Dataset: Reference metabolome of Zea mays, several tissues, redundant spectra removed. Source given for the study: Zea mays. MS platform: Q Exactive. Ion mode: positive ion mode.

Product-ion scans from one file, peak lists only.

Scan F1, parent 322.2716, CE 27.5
{"peaks": [[322.2716, 100], [72.0443, 12], [81.0702, 8], [93.0700, 7], [252.9130, 6], [296.1783, 6], [55.0545, 6], [227.0718, 6], [95.0856, 6], [99.9207, 5]]}

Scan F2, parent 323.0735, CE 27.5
{"peaks": [[323.0739, 100], [310.1513, 9], [135.8589, 9], [65.0714, 8]]}

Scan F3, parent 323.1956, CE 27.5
{"peaks": [[323.1953, 100], [81.0696, 8], [67.0541, 5], [260.1765, 5], [199.9268, 5], [93.0696, 4], [189.2012, 4], [265.8773, 4], [95.0855, 4], [248.2154, 4], [56.9109, 4]]}

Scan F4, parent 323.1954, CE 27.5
{"peaks": [[323.1953, 100], [95.0852, 4], [67.0540, 4], [81.0697, 4], [109.1008, 4], [69.0697, 3], [159.8103, 3], [80.0444, 3], [119.0849, 3], [181.8200, 3], [57.0700, 3], [72.0442, 2], [143.8576, 2]]}

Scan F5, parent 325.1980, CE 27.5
{"peaks": [[325.1983, 100], [134.9959, 6], [93.0697, 4], [67.0542, 3], [79.0543, 3], [92.1030, 3], [55.0544, 2], [116.9853, 2], [289.1809, 2], [86.0955, 2], [55.0182, 2], [81.0696, 2], [107.0855, 2], [74.9181, 2], [95.0858, 2]]}

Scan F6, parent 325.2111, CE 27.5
{"peaks": [[325.2107, 100], [284.9843, 4], [203.1917, 4], [155.1683, 4]]}

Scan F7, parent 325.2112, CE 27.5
{"peaks": [[325.2108, 100], [284.2940, 4], [69.0700, 4], [70.9829, 3], [51.0146, 2]]}

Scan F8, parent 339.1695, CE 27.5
{"peaks": [[69.0698, 100], [95.0853, 92], [81.0696, 85], [55.0544, 82], [107.0852, 59], [62.0600, 54], [67.0542, 49], [125.9672, 44], [57.0702, 40], [70.9903, 37]]}

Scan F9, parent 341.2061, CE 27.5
{"peaks": [[341.2059, 100], [69.0697, 3], [55.0544, 2], [81.0697, 2], [67.0545, 2], [69.9334, 2], [65.9773, 2], [91.9657, 2], [131.0104, 2], [57.0700, 1]]}

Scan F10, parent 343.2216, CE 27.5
{"peaks": [[343.2214, 100], [81.0696, 2], [69.0700, 2], [67.0541, 1], [92.1091, 1], [60.0445, 1], [83.0853, 1], [55.0544, 1], [95.0852, 1]]}

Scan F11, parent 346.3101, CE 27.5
{"peaks": [[91.0540, 100], [346.3093, 22]]}

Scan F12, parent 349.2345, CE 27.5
{"peaks": [[349.2342, 100], [92.1083, 2], [91.0546, 2]]}

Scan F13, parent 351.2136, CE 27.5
{"peaks": [[351.2134, 100], [95.0856, 6], [55.0545, 3], [67.0541, 3], [69.0698, 3], [81.0697, 3], [93.0696, 2], [199.9432, 2], [80.0091, 2]]}

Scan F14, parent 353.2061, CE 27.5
{"peaks": [[353.2050, 100], [83.0852, 3], [81.0701, 3], [238.0957, 3], [237.8096, 3], [50.9394, 2]]}

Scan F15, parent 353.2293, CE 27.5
{"peaks": [[353.2290, 100], [177.0534, 2], [144.0811, 1], [147.8996, 1]]}

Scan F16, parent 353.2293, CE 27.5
{"peaks": [[353.2290, 100], [216.7034, 1], [293.1451, 1], [74.9726, 1]]}

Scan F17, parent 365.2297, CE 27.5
{"peaks": [[365.2295, 100], [81.0699, 1], [92.1022, 1], [354.6522, 1], [114.8445, 1]]}

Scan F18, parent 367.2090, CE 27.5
{"peaks": [[367.2090, 100], [84.0444, 2], [81.0695, 2], [93.0698, 2], [55.0544, 1], [349.1975, 1], [282.0280, 1], [67.0542, 1], [79.0540, 1], [91.0543, 1], [53.0390, 1], [95.0856, 1], [359.7341, 1], [212.8459, 1]]}

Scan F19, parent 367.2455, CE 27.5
{"peaks": [[367.2456, 100], [55.0544, 5], [95.0851, 4], [67.0542, 3], [303.2368, 3], [56.9649, 3]]}

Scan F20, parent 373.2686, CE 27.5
{"peaks": [[373.2686, 100], [62.9817, 5], [319.9610, 2], [49.9998, 2]]}

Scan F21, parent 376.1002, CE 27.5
{"peaks": [[376.0991, 100], [282.0283, 14], [288.9225, 8], [70.0649, 7], [116.9861, 7], [72.0805, 7], [85.0281, 6], [84.0444, 5], [134.9963, 5], [306.9314, 5], [98.9754, 5], [76.0212, 4], [266.7924, 4], [53.9262, 4], [54.9571, 4], [90.9395, 4]]}

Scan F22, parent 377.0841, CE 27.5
{"peaks": [[377.0834, 100], [70.0650, 3], [285.9021, 2], [158.9446, 2], [107.8709, 2]]}

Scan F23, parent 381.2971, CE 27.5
{"peaks": [[381.2967, 100], [89.0596, 7], [100.8622, 2], [90.0630, 2]]}

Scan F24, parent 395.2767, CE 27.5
{"peaks": [[395.2758, 100], [184.9370, 1], [160.1789, 1], [196.8007, 1]]}

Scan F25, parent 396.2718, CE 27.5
{"peaks": [[396.2711, 100], [145.0287, 3], [92.1026, 2], [91.0541, 1], [107.0853, 1], [177.0543, 1], [310.8249, 1], [55.0544, 1], [74.9523, 1], [138.1462, 1]]}

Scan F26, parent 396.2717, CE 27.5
{"peaks": [[396.2714, 100], [91.0540, 2], [247.1311, 2], [107.0488, 2], [293.8416, 2], [116.8429, 2], [117.0334, 2], [72.0592, 1], [67.0859, 1]]}

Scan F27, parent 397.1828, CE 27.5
{"peaks": [[136.0616, 100], [268.1035, 14]]}

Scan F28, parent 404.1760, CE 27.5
{"peaks": [[62.0602, 100]]}

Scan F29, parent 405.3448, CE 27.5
{"peaks": [[405.3443, 100], [120.0803, 2], [70.0651, 2], [107.0690, 2], [384.0590, 1], [167.9846, 1]]}

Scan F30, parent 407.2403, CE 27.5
{"peaks": [[407.2400, 100], [56.9650, 3], [116.9858, 3], [98.9754, 2], [127.8378, 2]]}

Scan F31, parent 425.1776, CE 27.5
{"peaks": [[136.0616, 100], [268.1035, 12]]}

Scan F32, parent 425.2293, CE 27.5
{"peaks": [[425.2278, 100], [384.2133, 20], [81.0696, 16], [56.9650, 15], [229.0752, 14], [247.0855, 13], [121.1006, 11], [277.2163, 11], [121.9968, 11], [233.0302, 10], [112.9998, 10], [91.0540, 9], [69.0699, 9], [79.0538, 9], [57.9830, 8], [61.0377, 8], [92.9868, 8], [70.9276, 8]]}

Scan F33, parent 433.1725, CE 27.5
{"peaks": [[433.1723, 100], [147.0439, 1], [158.1583, 1], [161.8377, 1]]}

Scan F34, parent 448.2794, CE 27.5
{"peaks": [[448.2801, 100], [62.9818, 6], [57.0701, 4], [70.0649, 4], [83.0850, 3], [95.0855, 3], [94.0031, 3], [85.1099, 2], [83.1098, 2], [53.9404, 2]]}

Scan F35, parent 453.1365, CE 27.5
{"peaks": [[453.1359, 100], [444.7983, 1], [70.0645, 1], [92.0204, 1], [57.9433, 1]]}

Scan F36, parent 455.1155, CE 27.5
{"peaks": [[112.8955, 100], [455.1151, 75]]}

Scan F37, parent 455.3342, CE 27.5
{"peaks": [[455.3334, 100], [81.0698, 1], [99.9463, 1], [132.0442, 1], [333.1019, 1]]}

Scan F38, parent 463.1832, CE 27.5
{"peaks": [[463.1831, 100], [133.0316, 1], [150.0583, 1], [56.0496, 1], [104.0526, 1], [87.0260, 1], [373.7437, 1], [112.8745, 1]]}

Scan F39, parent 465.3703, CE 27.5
{"peaks": [[465.3699, 100], [337.2751, 3], [67.0543, 3], [95.0852, 2], [380.1096, 2], [149.8119, 2], [153.0549, 2], [55.0546, 2]]}

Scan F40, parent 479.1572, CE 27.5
{"peaks": [[479.1570, 100], [145.0292, 4], [75.3327, 2], [95.8113, 2], [314.4327, 2], [82.6757, 2], [84.8417, 2], [91.7499, 2], [136.4821, 2], [69.3554, 2], [54.4107, 2], [57.7722, 2], [127.4960, 2]]}

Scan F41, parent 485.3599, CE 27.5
{"peaks": [[485.3589, 100], [92.1031, 4], [89.0584, 3], [76.9922, 3], [53.9415, 2]]}

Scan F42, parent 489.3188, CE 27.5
{"peaks": [[489.3167, 100], [136.0617, 6], [105.0694, 4], [81.0701, 3], [93.0696, 3], [317.2057, 3], [67.0542, 3], [242.7921, 3], [79.0543, 3], [198.9659, 3], [392.8244, 3], [215.2097, 2], [57.0047, 2], [63.9153, 2]]}

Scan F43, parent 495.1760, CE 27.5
{"peaks": [[130.0649, 100], [131.0683, 2]]}

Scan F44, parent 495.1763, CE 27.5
{"peaks": [[130.0649, 100], [131.0683, 2]]}

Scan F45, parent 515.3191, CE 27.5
{"peaks": [[515.3181, 100], [57.0701, 1], [71.0855, 1], [89.0597, 1]]}

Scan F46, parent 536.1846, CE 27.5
{"peaks": [[136.0617, 100], [268.1035, 18]]}

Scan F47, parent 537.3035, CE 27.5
{"peaks": [[537.3027, 100], [67.0542, 2], [112.9999, 2], [104.1075, 1], [303.7058, 1], [337.2761, 1], [88.0754, 1], [95.0855, 1], [332.6635, 1], [69.0698, 1], [81.0698, 1], [381.9342, 1]]}

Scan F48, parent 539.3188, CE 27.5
{"peaks": [[539.3177, 100], [67.0543, 1], [505.5501, 1], [83.0857, 1], [95.0852, 1], [112.9997, 1], [488.3817, 1], [69.0699, 1], [115.0361, 1], [119.0848, 1], [232.9540, 1], [116.9991, 1], [55.0544, 1]]}

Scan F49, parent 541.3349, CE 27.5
{"peaks": [[541.3340, 100], [92.1032, 1], [59.0492, 1], [67.0542, 1], [81.0698, 1], [185.0425, 1]]}

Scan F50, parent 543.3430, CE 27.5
{"peaks": [[59.0606, 100], [60.0558, 10]]}

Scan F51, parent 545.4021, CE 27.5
{"peaks": [[545.4014, 100], [67.0543, 1], [81.0697, 1], [211.0559, 1], [236.0446, 1], [332.8090, 1]]}
